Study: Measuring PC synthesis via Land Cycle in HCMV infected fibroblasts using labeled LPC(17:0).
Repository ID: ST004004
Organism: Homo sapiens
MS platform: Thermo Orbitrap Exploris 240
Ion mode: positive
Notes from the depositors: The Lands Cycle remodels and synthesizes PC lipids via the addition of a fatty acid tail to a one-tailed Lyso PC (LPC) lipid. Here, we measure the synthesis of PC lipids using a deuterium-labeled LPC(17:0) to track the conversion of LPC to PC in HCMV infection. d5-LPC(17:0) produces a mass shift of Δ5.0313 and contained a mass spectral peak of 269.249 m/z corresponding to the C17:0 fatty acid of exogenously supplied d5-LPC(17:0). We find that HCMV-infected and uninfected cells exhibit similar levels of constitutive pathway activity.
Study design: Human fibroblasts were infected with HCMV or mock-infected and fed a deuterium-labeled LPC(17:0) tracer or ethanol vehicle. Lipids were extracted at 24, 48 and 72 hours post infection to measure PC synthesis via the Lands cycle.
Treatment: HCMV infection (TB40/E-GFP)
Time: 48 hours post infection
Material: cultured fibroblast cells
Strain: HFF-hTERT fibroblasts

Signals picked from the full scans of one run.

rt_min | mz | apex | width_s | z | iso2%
12.62 | 441.1885 | 3.0e4 | 38 | - | -
12.62 | 1001.9307 | 2.6e4 | 6 | - | -
12.62 | 585.4836 | 2.4e4 | 4 | - | -
12.62 | 305.2685 | 2.4e4 | 3 | - | -
12.63 | 1402.2137 | 4.5e4 | 8 | - | -
12.63 | 407.1638 | 2.8e4 | 13 | - | -
12.64 | 504.3127 | 4.3e4 | 15 | - | -
12.65 | 1319.1271 | 5.5e4 | 20 | - | -
12.65 | 974.7292 | 4.2e4 | 15 | - | -
12.65 | 663.6117 | 3.6e4 | 80 | - | -
12.65 | 288.2897 | 2.9e4 | 11 | - | -
12.65 | 518.4488 | 2.5e4 | 6 | - | -
12.65 | 707.3558 | 2.4e4 | 7 | - | -
12.66 | 415.2725 | 3.0e4 | 13 | - | -
12.66 | 341.1748 | 2.8e4 | 11 | - | -
12.66 | 512.4155 | 2.7e4 | 13 | - | -
12.67 | 766.5813 | 4.0e4 | 43 | - | -
12.67 | 509.2121 | 3.8e4 | 21 | - | -
12.67 | 535.1525 | 3.8e4 | 11 | - | -
12.67 | 428.2794 | 2.5e4 | 8 | - | -
12.68 | 748.5420 | 2.4e4 | 4 | - | -
12.69 | 951.7600 | 3.5e4 | 5 | - | -
12.69 | 276.1958 | 3.2e4 | 9 | - | -
12.70 | 853.7259 | 3.2e4 | 21 | - | -
12.70 | 614.4842 | 2.7e4 | 9 | - | -
12.70 | 429.2403 | 2.6e4 | 9 | - | -
12.70 | 236.1726 | 2.6e4 | 9 | - | -
12.72 | 659.4476 | 2.9e4 | 4 | - | -
12.73 | 955.8515 | 4.3e4 | 19 | - | -
12.73 | 396.2286 | 3.8e4 | 42 | - | -
12.73 | 631.4822 | 3.5e4 | 28 | - | -
12.73 | 424.1780 | 2.9e4 | 8 | - | -
12.73 | 762.4581 | 2.6e4 | 9 | - | -
12.74 | 443.2984 | 2.8e4 | 13 | - | -
12.74 | 684.3226 | 2.6e4 | 9 | - | -
12.74 | 769.6743 | 2.6e4 | 5 | - | -
12.74 | 480.3956 | 2.6e4 | 3 | - | -
12.75 | 1320.1333 | 4.7e4 | 13 | 1 | -
12.75 | 878.7301 | 4.2e4 | 16 | - | -
12.75 | 836.2382 | 2.9e4 | 4 | - | -
12.75 | 330.3366 | 2.5e4 | 14 | - | -
12.76 | 665.4601 | 2.7e4 | 9 | - | -
12.76 | 231.0063 | 2.6e4 | 13 | - | -
12.76 | 261.1485 | 2.4e4 | 19 | - | -
12.78 | 944.2696 | 3.8e4 | 3 | - | -
12.78 | 339.1544 | 2.8e4 | 4 | - | -
12.78 | 744.7081 | 2.5e4 | 6 | - | -
12.79 | 867.8208 | 6.2e4 | 8 | - | -
12.79 | 925.7617 | 5.3e4 | 8 | 1 | -
12.79 | 576.5202 | 3.3e4 | 40 | - | -
12.79 | 627.2347 | 3.0e4 | 35 | - | -
12.80 | 707.3560 | 3.4e4 | 45 | - | -
12.80 | 756.6989 | 3.3e4 | 23 | - | -
12.80 | 276.1958 | 2.9e4 | 42 | - | -
12.81 | 280.1624 | 3.1e4 | 40 | - | -
12.81 | 773.2745 | 2.8e4 | 9 | - | -
12.81 | 509.4564 | 2.7e4 | 18 | - | -
12.82 | 979.8516 | 4.1e4 | 13 | - | -
12.82 | 971.8828 | 4.1e4 | 21 | - | -
12.82 | 940.8320 | 3.9e4 | 9 | 1 | -
12.82 | 764.6399 | 3.4e4 | 55 | - | -
12.83 | 454.2279 | 4.8e4 | 4 | - | -
12.83 | 353.2663 | 3.6e4 | 109 | - | -
12.83 | 410.1656 | 3.5e4 | 28 | - | -
12.83 | 676.5570 | 3.2e4 | 47 | - | -
12.83 | 547.3630 | 2.8e4 | 5 | - | -
12.84 | 665.4603 | 3.3e4 | 70 | - | -
12.85 | 1000.9270 | 4.5e4 | 9 | - | -
12.85 | 430.2588 | 3.6e4 | 48 | - | -
12.85 | 741.6803 | 3.1e4 | 16 | - | -
12.85 | 339.1543 | 2.6e4 | 11 | - | -
12.86 | 1016.9501 | 5.1e4 | 8 | - | -
12.87 | 893.8362 | 6.1e4 | 6 | 1 | -
12.87 | 936.8075 | 4.6e4 | 9 | - | -
12.87 | 838.7859 | 3.9e4 | 16 | - | -
12.87 | 493.2582 | 2.6e4 | 9 | - | -
12.88 | 489.4153 | 5.7e4 | 25 | - | -
12.88 | 977.9294 | 4.2e4 | 9 | - | -
12.88 | 970.7832 | 2.8e4 | 6 | - | -
12.89 | 573.4919 | 4.2e4 | 9 | - | -
12.89 | 396.3473 | 3.0e4 | 16 | - | -
12.89 | 579.2718 | 2.7e4 | 29 | - | -
12.90 | 1351.1069 | 3.3e4 | 12 | - | -
12.90 | 408.2382 | 2.6e4 | 5 | - | -
12.90 | 295.9564 | 2.5e4 | 4 | - | -
12.91 | 902.7301 | 4.5e4 | 45 | - | -
12.91 | 763.2185 | 3.0e4 | 28 | - | -
12.91 | 424.8968 | 2.5e4 | 6 | - | -
12.93 | 474.3213 | 2.8e4 | 5 | - | -
12.94 | 981.2794 | 4.9e4 | 3 | 2 | -
12.94 | 980.2785 | 3.2e4 | 4 | - | -
12.94 | 378.2182 | 2.9e4 | 23 | - | -
12.94 | 684.3225 | 2.7e4 | 23 | - | -
12.95 | 438.2754 | 2.8e4 | 10 | - | -
12.95 | 722.5277 | 2.8e4 | 11 | - | -
12.95 | 758.7242 | 2.6e4 | 9 | - | -
12.97 | 661.4929 | 2.9e4 | 45 | - | -
12.97 | 491.2311 | 2.4e4 | 8 | - | -
12.98 | 607.4338 | 3.2e4 | 4 | - | -
12.98 | 762.4583 | 2.8e4 | 3 | - | -
12.99 | 548.3946 | 3.0e4 | 14 | - | -
13.00 | 1040.9579 | 5.6e4 | 7 | 1 | -
13.00 | 951.9145 | 4.1e4 | 8 | - | -
13.00 | 922.8782 | 3.4e4 | 11 | - | -
13.00 | 962.8224 | 3.0e4 | 4 | - | -
13.00 | 836.2382 | 2.7e4 | 22 | - | -
13.00 | 614.1805 | 2.5e4 | 14 | - | -
13.01 | 1430.2445 | 3.6e4 | 18 | - | -
13.01 | 420.2468 | 2.6e4 | 14 | - | -
13.02 | 1350.1029 | 3.2e4 | 21 | - | -
13.02 | 281.0511 | 3.0e4 | 9 | - | -
13.02 | 379.1307 | 2.7e4 | 3 | - | -
13.02 | 509.4562 | 2.5e4 | 8 | - | -
13.03 | 769.6746 | 2.7e4 | 8 | - | -
13.05 | 675.5085 | 2.5e4 | 19 | - | -
13.06 | 661.6170 | 2.8e4 | 13 | - | -
13.07 | 949.8988 | 6.2e4 | 6 | - | -
13.07 | 1431.2535 | 5.1e4 | 9 | 1 | 51
13.07 | 397.1414 | 2.9e4 | 9 | - | -
13.08 | 399.3376 | 3.5e4 | 51 | - | -
13.08 | 1352.1151 | 3.2e4 | 17 | - | -
13.09 | 462.2657 | 2.9e4 | 13 | - | -
13.09 | 726.3693 | 2.4e4 | 11 | - | -
13.11 | 366.3214 | 2.4e4 | 10 | - | -
13.11 | 607.4336 | 2.4e4 | 9 | - | -
13.12 | 1017.7873 | 4.9e4 | 3 | 2 | -
13.12 | 493.2581 | 2.4e4 | 8 | - | -
13.14 | 372.3473 | 2.8e4 | 5 | - | -
13.14 | 614.4834 | 2.5e4 | 4 | - | -
13.14 | 445.1196 | 2.4e4 | 8 | - | -
13.15 | 394.3467 | 2.5e4 | 6 | - | -
13.16 | 424.8969 | 2.5e4 | 14 | - | -
13.17 | 200.2009 | 3.2e4 | 77 | - | -
13.17 | 514.3526 | 2.6e4 | 12 | - | -
13.17 | 485.2315 | 2.5e4 | 6 | - | -
13.18 | 937.8193 | 5.6e4 | 6 | 1 | -
13.18 | 1018.9655 | 3.8e4 | 5 | - | -
13.18 | 855.7412 | 3.2e4 | 21 | - | -
13.18 | 675.5086 | 2.4e4 | 3 | - | -
13.19 | 486.2761 | 2.7e4 | 8 | - | -
13.19 | 415.2727 | 2.5e4 | 18 | - | -
13.20 | 744.7084 | 2.5e4 | 18 | - | -
13.21 | 880.7451 | 3.6e4 | 70 | - | -
13.21 | 436.2334 | 2.9e4 | 4 | - | -
13.21 | 769.6744 | 2.6e4 | 16 | - | -
13.22 | 462.2657 | 2.9e4 | 8 | - | -
13.22 | 428.2796 | 2.6e4 | 22 | - | -
13.22 | 509.4563 | 2.4e4 | 15 | - | -
13.23 | 894.8478 | 4.0e4 | 8 | - | -
13.23 | 762.4578 | 3.4e4 | 14 | - | -
13.23 | 1371.1634 | 3.4e4 | 7 | - | -
13.23 | 565.4346 | 3.0e4 | 18 | - | -
13.23 | 512.4155 | 2.9e4 | 27 | - | -
13.23 | 480.3956 | 2.6e4 | 10 | - | -
13.23 | 473.1528 | 2.6e4 | 5 | - | -
13.23 | 1398.1799 | 2.4e4 | 4 | - | -
13.24 | 410.1656 | 3.8e4 | 17 | - | -
13.24 | 489.2027 | 2.5e4 | 8 | - | -
13.25 | 532.4481 | 3.0e4 | 36 | - | -
13.25 | 491.2309 | 2.5e4 | 16 | - | -
13.26 | 546.3598 | 5.7e4 | 79 | 1 | -
13.26 | 585.4835 | 3.2e4 | 13 | - | -
13.26 | 1379.1385 | 3.1e4 | 17 | - | -
13.26 | 741.6802 | 3.0e4 | 16 | - | -
13.26 | 549.3615 | 2.8e4 | 10 | - | -
13.26 | 916.8323 | 2.7e4 | 11 | - | -
13.27 | 1457.2717 | 6.3e4 | 12 | - | -
13.27 | 940.8317 | 3.5e4 | 9 | - | -
13.27 | 1014.9428 | 2.7e4 | 6 | - | -
13.27 | 969.8669 | 2.6e4 | 9 | - | -
13.27 | 280.1625 | 2.5e4 | 13 | - | -
13.28 | 963.8344 | 3.3e4 | 6 | 1 | -
13.28 | 341.1748 | 2.9e4 | 23 | - | -
13.28 | 921.8668 | 2.6e4 | 9 | - | -
13.28 | 661.6170 | 2.4e4 | 9 | - | -
13.28 | 379.1309 | 2.4e4 | 4 | - | -
13.30 | 288.2896 | 2.9e4 | 35 | - | -
13.31 | 1054.7990 | 3.6e4 | 3 | 2 | -
13.32 | 701.2538 | 3.4e4 | 18 | - | -
13.32 | 281.0511 | 2.8e4 | 20 | - | -
13.32 | 853.7262 | 2.4e4 | 18 | - | -
13.33 | 364.1601 | 2.9e4 | 18 | - | -
13.35 | 291.2531 | 2.6e4 | 11 | - | -
13.35 | 445.2697 | 2.5e4 | 8 | - | -
13.36 | 1378.1345 | 3.4e4 | 12 | - | -
13.37 | 495.2718 | 2.5e4 | 4 | - | -
13.38 | 486.2757 | 2.6e4 | 9 | - | -
13.39 | 630.5573 | 2.9e4 | 3 | - | -
13.39 | 433.3314 | 2.9e4 | 4 | - | -
13.39 | 372.3474 | 2.7e4 | 17 | - | -
13.39 | 645.5765 | 2.7e4 | 4 | - | -
13.39 | 613.5155 | 2.6e4 | 8 | - | -
13.40 | 594.3597 | 4.1e4 | 90 | - | -
13.40 | 593.4660 | 3.1e4 | 64 | - | -
13.40 | 762.4578 | 2.9e4 | 23 | - | -
13.40 | 408.2382 | 2.5e4 | 16 | - | -
13.41 | 913.8185 | 4.0e4 | 6 | - | -
13.41 | 529.4139 | 3.9e4 | 29 | - | -
13.41 | 914.8198 | 3.8e4 | 7 | - | -
13.41 | 445.1197 | 3.4e4 | 13 | - | -
